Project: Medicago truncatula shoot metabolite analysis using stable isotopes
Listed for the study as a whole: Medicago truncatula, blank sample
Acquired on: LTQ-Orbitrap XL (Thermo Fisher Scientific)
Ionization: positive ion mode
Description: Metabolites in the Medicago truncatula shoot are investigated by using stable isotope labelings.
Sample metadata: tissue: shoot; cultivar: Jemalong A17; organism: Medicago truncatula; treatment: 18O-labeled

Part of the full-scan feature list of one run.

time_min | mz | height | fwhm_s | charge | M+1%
23.21 | 624.276 | 9.3e4 | 9 | - | -
23.24 | 460.228 | 1.5e5 | 9 | - | -
23.24 | 465.183 | 1.5e5 | 8 | - | -
23.24 | 443.201 | 1.3e5 | 9 | - | -
23.24 | 354.176 | 1.2e5 | 12 | - | -
23.27 | 655.300 | 2.7e5 | 8 | 1 | 36
23.27 | 653.296 | 1.4e5 | 8 | 1 | 40
23.27 | 306.191 | 1.0e5 | 16 | - | -
23.35 | 397.196 | 3.6e5 | 13 | 1 | 19
23.35 | 787.186 | 3.5e5 | 11 | 1 | 42
23.35 | 793.199 | 2.6e5 | 11 | 1 | 37
23.35 | 499.147 | 1.7e5 | 9 | - | -
23.35 | 377.181 | 1.4e5 | 11 | - | -
23.38 | 597.209 | 1.9e5 | 9 | - | -
23.38 | 595.205 | 1.3e5 | 9 | - | -
23.42 | 457.157 | 5.4e5 | 11 | 1 | 19
23.42 | 505.123 | 5.2e5 | 11 | 1 | 29
23.42 | 436.218 | 4.6e5 | 11 | 1 | 23
23.42 | 237.065 | 2.4e5 | 11 | 2 | 17
23.42 | 451.218 | 1.9e5 | 11 | - | -
23.42 | 757.175 | 1.8e5 | 8 | 1 | 40
23.42 | 381.143 | 1.7e5 | 8 | - | -
23.42 | 433.171 | 1.7e5 | 11 | 1 | 27
23.42 | 430.244 | 1.4e5 | 8 | - | -
23.42 | 486.244 | 1.2e5 | 8 | - | -
23.42 | 468.244 | 1.1e5 | 15 | - | -
23.42 | 473.122 | 1.1e5 | 11 | - | -
23.42 | 503.119 | 1.1e5 | 8 | - | -
23.45 | 373.211 | 5.9e5 | 11 | - | -
23.45 | 213.162 | 2.4e5 | 11 | - | -
23.45 | 211.158 | 2.2e5 | 11 | 1 | 12
23.45 | 675.315 | 2.0e5 | 11 | 1 | 34
23.45 | 395.192 | 1.5e5 | 13 | 1 | 15
23.45 | 673.310 | 1.2e5 | 6 | - | -
23.45 | 371.207 | 1.2e5 | 8 | - | -
23.45 | 455.153 | 1.2e5 | 13 | - | -
23.48 | 305.150 | 4.5e5 | 10 | 1 | 17
23.48 | 367.152 | 2.6e5 | 10 | - | -
23.48 | 329.136 | 2.1e5 | 13 | 1 | 20
23.48 | 365.148 | 1.7e5 | 10 | - | -
